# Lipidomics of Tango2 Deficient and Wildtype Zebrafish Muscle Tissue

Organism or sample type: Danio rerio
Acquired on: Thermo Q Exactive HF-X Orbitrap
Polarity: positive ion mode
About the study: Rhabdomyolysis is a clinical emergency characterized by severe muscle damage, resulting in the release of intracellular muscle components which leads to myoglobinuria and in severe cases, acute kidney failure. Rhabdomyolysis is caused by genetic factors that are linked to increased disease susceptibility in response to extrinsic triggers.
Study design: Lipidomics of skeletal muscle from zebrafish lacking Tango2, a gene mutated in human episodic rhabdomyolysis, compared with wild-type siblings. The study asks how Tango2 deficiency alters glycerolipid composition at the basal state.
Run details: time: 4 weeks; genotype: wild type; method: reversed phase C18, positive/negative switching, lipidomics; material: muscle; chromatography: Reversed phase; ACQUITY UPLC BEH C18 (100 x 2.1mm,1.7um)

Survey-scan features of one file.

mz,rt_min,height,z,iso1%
413.1575,1.23,5.5e6,1,24
416.2279,1.23,5.2e6,-,-
417.1526,1.23,5.2e6,-,-
607.2725,1.23,5.2e6,1,31
547.2524,1.23,5.1e6,1,29
473.1794,1.23,4.7e6,-,-
329.1572,1.23,4.6e6,-,-
491.1897,1.23,4.6e6,-,-
433.1837,1.23,4.4e6,-,-
603.2777,1.23,4.3e6,-,-
561.2314,1.23,4.2e6,-,-
501.2108,1.23,4.2e6,1,24
605.2575,1.23,4.2e6,1,31
429.1535,1.23,4.2e6,-,-
563.2472,1.23,4.2e6,1,32
543.2212,1.23,4.1e6,1,31
609.2273,1.23,3.7e6,-,-
663.2985,1.23,3.6e6,-,-
461.2360,1.23,3.4e6,-,-
547.2162,1.23,3.3e6,-,-
619.2727,1.23,3.3e6,-,-
445.1841,1.23,3.3e6,-,-
665.3131,1.23,3.3e6,-,-
355.1155,1.23,3.2e6,-,-
517.2068,1.23,3.1e6,-,-
287.0892,1.23,3.1e6,-,-
491.2257,1.23,3.1e6,-,-
343.1155,1.23,3.0e6,-,-
529.2060,1.23,3.0e6,-,-
371.1471,1.23,3.0e6,-,-
455.1683,1.23,2.9e6,-,-
387.1992,1.23,2.9e6,-,-
485.1796,1.23,2.8e6,-,-
585.2317,1.23,2.8e6,-,-
439.1735,1.23,2.8e6,-,-
621.2882,1.23,2.7e6,-,-
441.7880,1.23,2.7e6,-,-
617.2572,1.23,2.7e6,-,-
483.2002,1.23,2.7e6,-,-
375.1419,1.23,2.5e6,-,-
649.3180,1.23,2.5e6,-,-
369.1315,1.23,2.5e6,-,-
385.1837,1.23,2.5e6,-,-
575.2465,1.23,2.4e6,-,-
603.2421,1.23,2.4e6,-,-
501.2673,1.23,2.4e6,-,-
271.0944,1.23,2.4e6,-,-
499.1960,1.23,2.4e6,-,-
609.2875,1.23,2.4e6,-,-
411.1420,1.23,2.4e6,-,-
559.2529,1.23,2.4e6,-,-
519.2220,1.23,2.4e6,-,-
677.3145,1.23,2.3e6,-,-
559.2162,1.23,2.1e6,-,-
313.1048,1.23,2.1e6,-,-
599.2465,1.23,2.1e6,-,-
737.3345,1.23,1.9e6,-,-
455.2254,1.23,1.9e6,-,-
218.8934,1.23,1.9e6,-,-
395.1470,1.23,1.9e6,-,-
381.1888,1.23,1.8e6,-,-
323.1469,1.23,1.8e6,-,-
425.2148,1.23,1.8e6,-,-
489.1742,1.23,1.6e6,-,-
467.1686,1.23,1.6e6,-,-
631.2735,1.23,1.6e6,-,-
541.2059,1.23,1.6e6,-,-
555.2212,1.23,1.6e6,-,-
735.3194,1.23,1.5e6,-,-
471.1640,1.23,1.5e6,-,-
311.1468,1.23,1.5e6,-,-
255.1206,1.23,1.5e6,-,-
341.0999,1.23,1.5e6,-,-
520.2773,1.23,1.5e6,-,-
649.2829,1.23,1.5e6,-,-
513.2681,1.23,1.4e6,-,-
403.1732,1.25,1.2e7,-,-
459.1995,1.25,1.1e7,-,-
475.1946,1.25,1.1e7,1,28
533.2367,1.25,1.1e7,1,25
401.1578,1.25,1.0e7,1,21
699.4061,1.25,8.7e6,1,35
517.2419,1.25,8.1e6,-,-
515.2264,1.25,7.4e6,1,27
545.2370,1.25,7.1e6,1,22
531.2213,1.25,7.1e6,1,29
589.2621,1.25,6.7e6,1,26
471.2371,1.25,6.6e6,-,-
457.1839,1.25,6.6e6,1,23
415.1732,1.25,6.3e6,1,22
573.2679,1.25,5.9e6,-,-
527.2266,1.25,5.8e6,1,25
529.2422,1.25,5.7e6,1,22
591.2780,1.25,5.7e6,-,-
473.2152,1.25,5.4e6,1,22
535.2524,1.25,5.4e6,-,-
433.2810,1.25,4.8e6,-,-
882.5699,1.25,4.8e6,1,57
397.1625,1.25,4.6e6,-,-
513.2110,1.25,4.4e6,-,-
587.2471,1.25,4.3e6,1,30
399.1420,1.25,4.2e6,-,-
443.1686,1.25,4.0e6,-,-
359.1469,1.25,3.8e6,-,-
469.1842,1.25,3.8e6,-,-
647.3036,1.25,3.7e6,-,-
645.2879,1.25,3.6e6,-,-
341.1364,1.25,3.5e6,-,-
427.1726,1.25,3.5e6,-,-
575.2840,1.25,3.4e6,-,-
346.2530,1.25,3.4e6,-,-
557.2745,1.25,3.4e6,-,-
383.3312,1.25,3.3e6,-,-
601.2621,1.25,3.2e6,-,-
511.2316,1.25,3.2e6,-,-
399.1778,1.25,3.2e6,-,-
631.3083,1.25,3.1e6,-,-
417.1887,1.25,3.0e6,-,-
585.2680,1.25,3.0e6,-,-
443.2253,1.25,3.0e6,-,-
497.2157,1.25,3.0e6,-,-
399.1995,1.25,3.0e6,-,-
327.1205,1.25,2.9e6,-,-
557.2369,1.25,2.8e6,-,-
703.3304,1.25,2.8e6,-,-
453.1890,1.25,2.7e6,-,-
587.2847,1.25,2.7e6,-,-
339.1206,1.25,2.6e6,-,-
471.3072,1.25,2.5e6,-,-
659.3035,1.25,2.5e6,-,-
721.3401,1.25,2.5e6,-,-
629.2930,1.25,2.4e6,-,-
503.2254,1.25,2.4e6,-,-
643.2730,1.25,2.3e6,-,-
573.2315,1.25,2.3e6,-,-
719.3247,1.25,2.3e6,-,-
661.2835,1.25,2.2e6,-,-
549.2683,1.25,2.2e6,-,-
455.2631,1.25,2.2e6,-,-
675.2988,1.25,2.1e6,-,-
369.1888,1.25,2.1e6,-,-
705.3449,1.25,2.1e6,-,-
615.2779,1.25,2.1e6,-,-
605.2931,1.25,2.1e6,-,-
701.3146,1.25,2.1e6,-,-
525.2111,1.25,2.0e6,-,-
441.2096,1.25,2.0e6,-,-
569.2364,1.25,2.0e6,-,-
469.2209,1.25,1.9e6,-,-
367.1740,1.25,1.9e6,-,-
435.1991,1.25,1.9e6,-,-
313.1625,1.25,1.9e6,-,-
627.2782,1.25,1.9e6,-,-
411.1790,1.25,1.8e6,-,-
499.2518,1.25,1.8e6,-,-
353.1363,1.25,1.8e6,-,-
685.3193,1.25,1.8e6,-,-
643.3068,1.25,1.8e6,-,-
437.1940,1.25,1.7e6,-,-
381.1316,1.25,1.7e6,-,-
633.3249,1.25,1.6e6,-,-
325.1626,1.25,1.6e6,-,-
717.3092,1.25,1.6e6,-,-
698.3948,1.25,1.6e6,-,-
777.3666,1.25,1.6e6,-,-
361.1622,1.25,1.6e6,-,-
511.1956,1.25,1.6e6,-,-
495.2366,1.25,1.6e6,-,-
209.1174,1.25,1.6e6,-,-
593.2925,1.25,1.5e6,-,-
439.2306,1.25,1.5e6,-,-
565.2620,1.25,1.5e6,-,-
543.2592,1.25,1.5e6,-,-
383.2046,1.25,1.4e6,-,-
571.2512,1.27,3.4e6,-,-
441.1522,1.27,2.7e6,-,-
439.2096,1.27,2.3e6,-,-
687.3345,1.27,2.2e6,-,-
475.2314,1.27,2.2e6,-,-
487.2321,1.27,1.8e6,-,-
613.2990,1.27,1.7e6,-,-
723.3551,1.27,1.6e6,-,-
427.2300,1.27,1.4e6,-,-
445.2404,1.27,1.4e6,-,-
441.1887,1.30,4.7e6,-,-
531.2588,1.30,3.1e6,-,-
457.2203,1.30,2.8e6,-,-
713.4217,1.32,7.3e6,1,46
499.2307,1.32,4.4e6,-,-
455.2045,1.32,3.8e6,-,-
485.2160,1.32,2.9e6,-,-
460.2028,1.32,2.7e6,-,-
483.2360,1.32,2.3e6,-,-
367.1521,1.32,1.6e6,-,-
467.2051,1.32,1.6e6,-,-
574.2706,1.32,1.5e6,-,-
502.2441,1.34,8.5e6,1,29
385.1630,1.34,6.1e6,1,20
461.2149,1.34,5.2e6,1,19
443.2045,1.34,4.4e6,1,28
501.2463,1.34,3.8e6,-,-
329.1361,1.34,3.7e6,-,-
430.2435,1.34,3.2e6,-,-
518.2472,1.34,3.0e6,-,-
519.2563,1.34,2.7e6,-,-
404.1767,1.34,2.6e6,-,-
429.1889,1.34,2.1e6,-,-
553.2418,1.34,2.0e6,-,-
541.2428,1.34,2.0e6,-,-
204.1344,1.34,1.9e6,-,-
401.1933,1.34,1.5e6,-,-
383.1826,1.34,1.4e6,-,-
441.1312,1.37,1.3e7,1,27
486.2854,1.37,9.4e6,1,34
518.2753,1.37,5.6e6,1,50
283.1176,1.37,4.9e6,-,-
996.6015,1.37,3.4e6,1,54
513.2480,1.37,3.2e6,-,-
369.0869,1.37,2.6e6,-,-
555.2581,1.37,2.5e6,-,-
498.8036,1.37,2.3e6,-,-
438.3214,1.37,2.0e6,-,-
504.2601,1.37,1.9e6,-,-
497.2524,1.37,1.8e6,-,-
427.2082,1.37,1.7e6,-,-
481.2209,1.37,1.6e6,-,-
559.2902,1.37,1.6e6,-,-
485.2519,1.37,1.5e6,-,-
414.2154,1.39,4.1e6,-,-
515.2632,1.39,1.7e6,-,-
811.3087,1.41,3.0e6,1,61
519.3185,1.41,2.3e6,-,-
265.1070,1.41,1.7e6,-,-
404.2069,1.44,3.1e7,1,23
267.1228,1.44,1.1e7,1,16
503.3254,1.44,4.8e6,1,25
790.3796,1.44,3.2e6,1,57
281.1020,1.44,2.9e6,-,-
467.3488,1.44,2.1e6,-,-
369.1693,1.46,4.5e6,-,-
460.2336,1.46,3.0e6,-,-
585.3389,1.46,2.8e6,1,39
446.2542,1.46,2.3e6,-,-
432.2376,1.46,1.8e6,-,-
420.2385,1.46,1.7e6,-,-
376.2597,1.48,1.4e7,1,23
255.1592,1.48,2.2e6,-,-
640.3933,1.48,1.6e6,2,78
588.3663,1.53,2.3e6,1,40
868.5168,1.56,2.5e6,1,51
279.2320,1.56,1.6e6,-,-
362.3266,1.58,8.3e6,1,22
786.5034,1.58,2.5e6,1,49
447.1702,1.61,1.4e6,-,-
379.1519,1.63,1.7e6,-,-
331.1307,1.68,2.3e7,1,17
409.1757,1.68,6.9e6,1,22
567.3660,1.70,2.0e6,1,43
850.5436,1.73,1.0e7,1,52
272.2586,1.73,5.2e6,1,17
240.2323,1.75,1.1e7,1,17
343.2957,1.75,3.2e6,1,25
425.7750,1.75,2.4e6,2,50
447.2063,1.75,2.3e6,1,22
543.1997,1.75,2.0e6,1,34
559.1735,1.75,1.8e6,1,33
230.2480,1.77,2.5e6,1,16
304.3000,1.80,4.8e6,1,27
516.3095,1.82,1.1e7,1,29
385.3177,1.82,6.4e6,1,19
522.2523,1.82,1.5e6,-,-
555.2363,1.84,2.2e6,1,31
892.5418,1.84,1.8e6,1,52
505.2227,1.87,3.5e6,1,38
848.5158,1.87,1.8e6,1,50
449.1490,1.87,1.4e6,-,-
804.4901,1.89,1.8e6,1,47
633.3513,1.89,1.5e6,1,39
315.1355,1.92,2.4e6,1,18
760.4628,1.92,1.7e6,1,40
371.1983,1.94,5.1e6,1,21
503.2321,1.94,1.6e6,1,29
617.3566,1.97,4.2e6,1,37
537.2255,1.97,3.2e6,1,32
539.2621,1.97,3.0e6,-,-
521.2516,1.99,3.3e6,-,-
298.3469,1.99,3.2e6,1,21
454.3299,1.99,1.7e6,-,-
542.3246,2.02,3.1e7,1,32
499.2694,2.02,4.6e6,1,40
446.3266,2.02,2.3e6,1,37
422.3265,2.06,7.2e6,1,38
540.3062,2.06,2.8e6,1,30
423.3104,2.11,1.6e6,-,-
622.2781,2.11,1.6e6,-,-
664.4632,2.11,1.5e6,1,43
581.2428,2.14,3.6e6,1,35
620.4376,2.14,1.5e6,1,39
399.2508,2.16,6.6e6,1,21
900.5350,2.16,2.5e6,1,65
660.4900,2.16,2.0e6,1,37
267.1720,2.16,1.8e6,-,-
616.4636,2.18,3.4e6,1,38
572.4369,2.23,5.1e6,1,37
472.3426,2.23,1.4e6,1,49
528.4109,2.25,7.2e6,1,31
300.2897,2.25,2.7e6,1,23
451.1648,2.25,1.5e6,-,-
268.2636,2.28,5.6e6,1,20
484.3846,2.30,7.1e6,1,28
590.3220,2.30,4.2e6,1,31
467.3578,2.30,1.9e6,1,25
371.3269,2.30,1.7e6,-,-
398.3263,2.32,1.7e6,-,-
489.2274,2.35,6.1e6,1,34
440.3583,2.35,5.9e6,1,26
468.3087,2.35,5.4e6,1,26
621.2743,2.35,4.3e6,-,-
448.3420,2.35,1.9e6,-,-
332.3312,2.37,6.7e6,1,27
353.1959,2.37,3.5e6,1,25
379.3056,2.37,2.9e6,1,24
401.2875,2.37,2.0e6,1,24
396.3320,2.40,3.1e6,1,28
526.2930,2.42,4.5e6,1,29
385.2737,2.42,3.1e6,1,27
544.3400,2.44,2.1e7,1,32
335.2791,2.44,2.5e6,1,20
494.3242,2.49,1.9e7,1,28
424.3421,2.52,6.1e6,1,26
678.4788,2.52,1.6e6,1,35
651.2848,2.56,2.9e6,-,-
502.2921,2.56,1.7e6,1,24
634.4531,2.56,1.4e6,1,41
502.3297,2.56,1.4e6,1,41
639.2850,2.61,2.0e6,1,35
326.3781,2.63,5.2e6,1,29
562.3505,2.68,1.5e6,-,-
281.2951,2.75,7.0e6,1,20
523.2670,2.78,9.4e6,1,35
539.2411,2.78,5.7e6,1,31
480.3450,2.78,3.7e6,1,27
482.3243,2.80,1.8e7,1,25
546.3557,2.80,1.2e7,1,30
570.3557,2.82,1.9e7,1,32
282.2792,2.82,3.3e6,1,20
279.2795,2.87,1.5e7,1,21
653.3005,2.87,9.6e6,1,38
596.3712,2.87,2.5e6,-,-
754.3378,2.87,1.9e6,1,43
284.3312,2.89,7.8e6,1,20
558.3427,2.89,6.9e6,1,36
544.3637,2.89,5.9e6,1,39
584.3949,2.89,5.2e6,-,-
543.3431,2.89,4.9e6,-,-
377.2688,2.92,1.7e6,-,-
508.3401,2.99,9.8e6,1,29
530.3487,2.99,3.7e6,-,-
529.3282,2.99,2.0e6,-,-
515.3842,2.99,1.5e6,1,32
644.4950,3.06,1.5e6,1,41
502.3163,3.08,1.9e7,-,-
475.2973,3.08,7.0e6,1,24
363.1718,3.08,4.4e6,-,-
251.0467,3.08,4.4e6,-,-
419.2345,3.08,3.7e6,1,32
307.1092,3.08,2.1e6,-,-
621.2741,3.08,1.8e6,-,-
523.2460,3.10,3.0e7,1,34
400.3421,3.10,7.2e6,1,25
491.2980,3.10,4.3e6,-,-
1111.5958,3.10,3.8e6,1,59
363.3299,3.10,2.7e6,-,-
585.3985,3.10,2.1e6,-,-
467.2797,3.10,1.6e6,-,-
337.2007,3.12,4.1e6,-,-
572.3724,3.12,3.0e6,1,52
287.1365,3.12,1.5e6,-,-
351.1800,3.12,1.5e6,-,-
531.3510,3.12,1.4e6,-,-
503.3196,3.15,6.5e6,-,-
1143.5726,3.15,6.2e6,1,93
1138.6138,3.15,5.6e6,1,75
1127.5970,3.15,3.3e6,1,75
600.4684,3.15,1.7e6,-,-
284.2948,3.15,1.6e6,-,-
1606.2522,3.15,1.6e6,-,-
319.1901,3.15,1.4e6,-,-
597.2378,3.17,2.0e6,-,-
961.4620,3.17,1.7e6,2,90
556.4416,3.17,1.7e6,-,-
969.9509,3.19,4.4e6,-,-
1280.1137,3.19,1.9e6,-,-
1871.5049,3.19,1.6e6,-,-
426.3576,3.24,1.0e7,1,34
402.3577,3.24,2.3e6,-,-
1794.4863,3.24,1.7e6,-,-
577.3682,3.26,2.0e6,-,-
768.3994,3.26,1.9e6,-,-
512.4164,3.26,1.7e6,-,-
